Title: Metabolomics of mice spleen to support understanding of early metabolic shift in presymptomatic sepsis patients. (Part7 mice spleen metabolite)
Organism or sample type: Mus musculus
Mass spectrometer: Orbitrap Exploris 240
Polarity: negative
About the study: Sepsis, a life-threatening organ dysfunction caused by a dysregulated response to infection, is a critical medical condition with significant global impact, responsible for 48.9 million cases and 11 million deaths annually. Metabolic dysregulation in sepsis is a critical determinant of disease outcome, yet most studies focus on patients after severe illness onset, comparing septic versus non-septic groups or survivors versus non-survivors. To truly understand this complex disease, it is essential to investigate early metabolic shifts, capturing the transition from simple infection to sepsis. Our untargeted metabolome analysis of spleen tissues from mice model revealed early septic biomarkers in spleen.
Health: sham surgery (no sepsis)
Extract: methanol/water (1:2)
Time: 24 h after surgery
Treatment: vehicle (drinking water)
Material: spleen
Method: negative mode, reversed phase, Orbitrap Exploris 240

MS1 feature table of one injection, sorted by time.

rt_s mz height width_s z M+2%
61 302.874 3.1e5 3 - -
61 312.903 2.6e5 3 - -
61 320.886 2.2e5 4 - -
61 418.892 2.2e5 3 1 35
61 314.900 1.8e5 3 - -
61 516.897 1.6e5 3 1 44
61 178.949 1.5e5 3 - -
61 434.867 1.5e5 4 1 32
61 289.949 1.4e5 3 1 36
61 144.904 1.2e5 3 - -
61 154.933 1.2e5 3 - -
61 532.874 1.2e5 3 1 44
61 102.989 1.0e5 3 - -
61 340.946 9.9e4 3 - -
61 260.919 9.7e4 4 - -
61 276.876 9.4e4 3 - -
61 316.898 9.4e4 2 - -
61 548.849 9.2e4 3 1 43
61 244.964 9.0e4 3 - -
61 110.943 9.0e4 3 - -
61 325.881 8.1e4 3 - -
61 274.879 8.0e4 3 - -
61 276.914 7.9e4 3 - -
61 317.886 7.6e4 3 - -
61 117.936 7.1e4 15 - -
61 188.894 7.1e4 3 - -
61 273.193 6.9e4 3 - -
61 500.920 6.9e4 3 - -
61 100.914 6.4e4 3 - -
61 276.954 5.9e4 3 - -
61 156.930 5.8e4 3 - -
61 450.841 5.6e4 4 - -
61 278.874 5.3e4 3 - -
62 294.880 2.2e5 4 1 45
62 566.625 7.4e4 3 - -
62 102.911 5.5e4 3 - -
62 136.872 2.3e5 3 - -
62 134.875 1.8e5 3 - -
62 180.862 1.1e5 3 - -
62 178.865 9.3e4 3 - -
62 138.869 6.3e4 3 - -
63 625.187 3.7e5 3 - -
64 84.991 8.4e4 3 - -
64 226.966 7.7e4 3 - -
64 178.880 4.1e5 2 - -
64 258.916 9.8e4 3 - -
64 192.929 6.1e4 3 - -
65 232.130 4.5e5 3 1 -
65 342.984 2.6e5 3 - -
65 248.918 2.4e5 2 - -
65 327.010 1.5e5 3 - -
65 98.974 9.9e4 3 - -
66 176.936 3.1e5 3 - -
66 258.038 2.7e5 3 - -
66 202.120 2.6e5 3 - -
66 194.946 1.6e5 3 - -
66 394.955 7.3e4 2 - -
66 289.033 2.2e5 3 - -
66 237.989 1.8e5 3 - -
66 301.199 6.6e4 2 - -
66 136.910 5.7e4 5 - -
67 136.863 4.3e5 7 - -
67 163.847 3.1e5 3 - -
67 171.006 3.0e5 3 - -
67 161.843 2.2e5 3 - -
67 87.009 2.0e5 5 - -
67 244.963 1.2e5 4 - -
67 201.071 1.1e5 5 - -
67 165.844 1.1e5 3 - -
67 165.837 9.9e4 3 - -
67 168.991 9.3e4 3 - -
67 138.860 9.1e4 6 - -
67 96.972 5.8e4 3 - -
68 384.037 3.9e5 2 - -
68 74.025 3.6e5 3 - -
68 209.834 3.2e5 3 - -
68 79.957 3.1e5 3 - -
68 115.004 3.0e5 3 - -
68 161.850 2.9e5 3 - -
68 257.819 2.9e5 2 - -
68 125.007 2.6e5 3 - -
68 125.873 2.4e5 3 - -
68 114.020 2.2e5 3 - -
68 221.984 2.0e5 2 - -
68 127.870 2.0e5 3 - -
68 472.015 1.8e5 2 - -
68 209.030 1.8e5 4 - -
68 191.995 1.6e5 3 - -
68 99.009 9.4e4 5 - -
68 125.004 8.9e4 3 - -
68 142.943 7.6e4 3 - -
68 85.030 6.8e4 3 - -
68 129.019 4.3e5 5 - -
68 246.146 4.1e5 4 1 -
68 260.125 3.8e5 4 - -
68 193.035 3.4e5 4 - -
68 273.157 3.2e5 3 - -
68 271.827 3.1e5 2 - -
68 273.824 2.8e5 3 - -
68 178.815 2.8e5 3 - -
68 111.009 2.4e5 5 - -
68 255.822 2.2e5 3 - -
68 251.018 2.0e5 3 - -
68 269.938 1.9e5 3 - -
68 254.034 1.6e5 3 - -
68 176.817 1.5e5 3 - -
68 223.932 1.3e5 2 - -
68 215.869 1.3e5 3 - -
68 180.813 1.0e5 3 - -
69 242.115 2.0e5 3 - -
69 310.941 1.3e5 3 - -
69 272.958 1.2e5 3 - -
69 300.049 1.2e5 4 - -
69 267.072 1.1e5 3 - -
69 339.063 1.0e5 2 - -
69 142.937 5.7e4 5 - -
70 233.930 4.4e5 7 - -
70 189.940 4.2e5 7 - -
70 175.942 4.0e5 7 - -
70 186.934 3.8e5 7 - -
70 141.936 3.6e5 7 - -
70 129.936 2.7e5 7 - -
70 142.944 2.3e5 7 - -
70 343.093 1.7e5 3 - -
70 366.109 1.6e5 9 - -
70 221.926 1.5e5 4 - -
70 133.014 9.6e4 8 - -
70 158.931 9.3e4 8 - -
70 85.947 8.5e4 9 - -
70 168.981 8.2e4 2 - -
70 144.952 6.8e4 7 - -
70 179.910 5.8e4 5 - -
70 155.937 5.3e4 2 - -
70 96.960 2.2e5 7 - -
70 166.018 1.8e5 3 - -
70 245.089 1.5e5 3 - -
70 211.084 1.2e5 4 - -
70 181.029 8.4e4 3 - -
70 299.919 8.3e4 7 - -
70 334.126 6.3e4 3 - -
71 127.051 2.4e5 4 - -
71 248.108 1.8e5 2 - -
71 248.922 1.1e5 2 - -
71 238.051 1.0e5 2 - -
72 258.979 3.2e5 3 - -
72 255.110 3.1e5 3 - -
72 124.991 1.9e5 3 - -
72 101.072 1.9e5 2 - -
72 316.001 1.6e5 3 - -
72 113.072 1.5e5 3 - -
72 163.025 1.3e5 3 - -
72 269.995 1.3e5 2 - -
72 103.004 9.2e4 5 - -
72 156.078 1.7e5 3 - -
72 184.073 1.4e5 3 - -
72 355.136 1.4e5 2 - -
72 282.121 1.3e5 3 - -
72 298.114 7.1e4 3 - -
72 118.993 5.8e4 32 - -
73 151.077 3.4e5 3 - -
73 119.035 1.0e5 3 - -
73 154.015 1.0e5 3 - -
73 295.065 7.6e4 4 - -
73 147.043 6.8e4 2 - -
73 211.001 5.5e4 5 - -
73 354.073 5.4e4 3 - -
74 286.974 3.9e5 3 1 -
74 245.971 3.0e5 3 - -
74 323.079 2.9e5 3 - -
74 347.018 2.0e5 3 - -
74 363.121 1.8e5 3 - -
74 346.010 1.7e5 2 - -
74 181.072 1.5e5 5 - -
74 152.996 1.3e5 3 - -
74 253.050 1.1e5 3 - -
74 113.024 9.4e4 6 - -
74 75.009 6.7e4 7 - -
74 253.979 5.8e4 3 - -
74 183.971 5.3e4 3 - -
74 217.048 3.5e5 5 - -
74 259.105 3.3e5 5 - -
74 393.132 2.3e5 3 - -
74 224.803 1.6e5 2 - -
74 369.121 1.3e5 3 - -
74 268.105 1.1e5 4 - -
74 219.046 1.0e5 5 - -
74 226.801 8.8e4 5 - -
75 260.136 4.3e5 3 1 -
75 235.942 1.8e5 4 - -
75 427.127 1.5e5 3 - -
75 277.051 1.1e5 3 - -
75 237.939 5.5e4 5 - -
75 445.167 5.4e4 2 - -
76 275.054 3.5e5 5 - -
76 397.116 2.5e5 3 - -
76 239.077 1.7e5 3 - -
76 353.070 1.4e5 3 - -
76 283.105 1.4e5 3 - -
76 288.132 8.1e4 3 - -
76 339.110 6.7e4 3 - -
